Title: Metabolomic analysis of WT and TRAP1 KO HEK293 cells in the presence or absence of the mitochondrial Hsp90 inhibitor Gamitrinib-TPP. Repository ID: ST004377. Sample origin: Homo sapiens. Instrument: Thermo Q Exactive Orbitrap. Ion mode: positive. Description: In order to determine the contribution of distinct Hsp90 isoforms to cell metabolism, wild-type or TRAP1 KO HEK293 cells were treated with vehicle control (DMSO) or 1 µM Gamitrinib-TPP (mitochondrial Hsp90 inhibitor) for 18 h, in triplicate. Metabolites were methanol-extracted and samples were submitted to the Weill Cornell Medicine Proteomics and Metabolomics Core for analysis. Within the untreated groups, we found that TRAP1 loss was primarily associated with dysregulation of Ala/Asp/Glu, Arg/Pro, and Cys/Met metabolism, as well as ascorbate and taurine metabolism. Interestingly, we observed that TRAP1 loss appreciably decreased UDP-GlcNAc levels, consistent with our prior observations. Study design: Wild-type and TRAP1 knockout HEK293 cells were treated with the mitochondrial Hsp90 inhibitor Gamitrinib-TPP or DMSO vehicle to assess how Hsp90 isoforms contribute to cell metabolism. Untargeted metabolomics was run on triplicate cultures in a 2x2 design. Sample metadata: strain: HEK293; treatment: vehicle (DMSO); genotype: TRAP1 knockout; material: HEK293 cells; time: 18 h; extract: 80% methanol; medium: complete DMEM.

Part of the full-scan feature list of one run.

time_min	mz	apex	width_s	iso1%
21.75	161.082	3.8e6	10	6
21.75	83.060	3.6e6	19	4
21.75	87.080	3.5e6	4	-
21.75	166.109	2.9e6	9	7
21.75	112.063	2.6e6	4	-
21.75	167.093	2.2e6	14	-
21.75	126.066	2.0e6	4	-
21.75	72.068	1.9e6	4	-
21.75	100.039	1.9e6	4	-
21.75	153.090	1.8e6	4	-
21.75	107.060	1.5e6	4	9
21.75	202.109	1.4e6	15	13
21.75	152.106	1.4e6	4	-
21.75	84.056	1.3e6	4	-
21.75	196.119	1.2e6	14	-
21.75	125.071	9.8e5	14	-
21.75	153.077	8.1e5	19	-
21.75	298.081	7.9e5	22	-
21.75	124.051	7.6e5	4	-
21.75	134.071	7.6e5	4	13
21.75	110.071	7.2e5	18	-
21.75	140.058	5.6e5	4	-
21.75	195.135	5.1e5	12	-
21.75	80.049	3.8e5	10	-
21.75	197.103	3.6e5	14	-
21.75	112.051	3.6e5	18	-
21.75	91.057	3.1e5	10	-
21.75	239.114	3.0e5	15	-
21.75	238.130	3.0e5	8	-
21.82	124.087	1.1e8	4	8
21.82	123.079	1.4e7	4	5
21.82	84.081	6.8e6	5	7
21.82	100.063	2.9e6	4	-
21.82	99.079	2.8e6	4	-
21.82	82.053	2.3e6	4	5
21.82	140.082	1.7e6	4	-
21.82	153.113	6.9e5	7	-
21.82	136.087	6.8e5	4	-
21.82	139.074	6.3e5	4	-
21.82	194.129	3.8e5	4	-
21.82	164.118	3.3e5	4	-
21.84	98.071	2.5e7	4	-
21.84	135.079	1.1e7	4	7
21.84	114.073	1.0e7	4	-
21.84	179.093	7.6e6	4	9
21.84	176.106	7.6e6	4	-
21.84	111.079	6.9e6	4	-
21.84	94.053	5.7e6	4	-
21.84	81.045	4.8e6	4	-
21.84	178.109	4.6e6	4	9
21.84	83.060	4.0e6	4	-
21.84	161.082	3.8e6	4	-
21.84	166.109	3.6e6	4	-
21.84	223.064	3.3e6	4	-
21.84	167.093	3.2e6	4	-
21.84	112.063	3.1e6	4	-
21.84	297.082	2.9e6	4	-
21.84	114.091	2.7e6	4	-
21.84	129.127	2.4e6	4	-
21.84	371.315	2.3e6	4	-
21.84	85.040	2.1e6	4	-
21.84	100.039	2.1e6	5	-
21.84	71.086	1.9e6	4	-
21.84	158.154	1.7e6	4	-
21.84	202.109	1.6e6	4	-
21.84	196.119	1.4e6	4	-
21.84	107.060	1.1e6	4	-
21.84	153.077	1.1e6	4	-
21.84	150.085	7.9e5	4	-
21.84	195.135	7.1e5	4	-
21.84	96.056	5.4e5	5	-
21.84	116.070	4.8e5	5	-
21.84	112.051	4.5e5	4	-
21.84	299.062	4.1e5	5	-
21.84	239.114	3.8e5	4	-
21.84	225.060	3.4e5	5	-
28.48	223.064	1.9e6	4	-
28.48	297.082	1.7e6	4	-
28.48	114.073	1.6e6	4	-
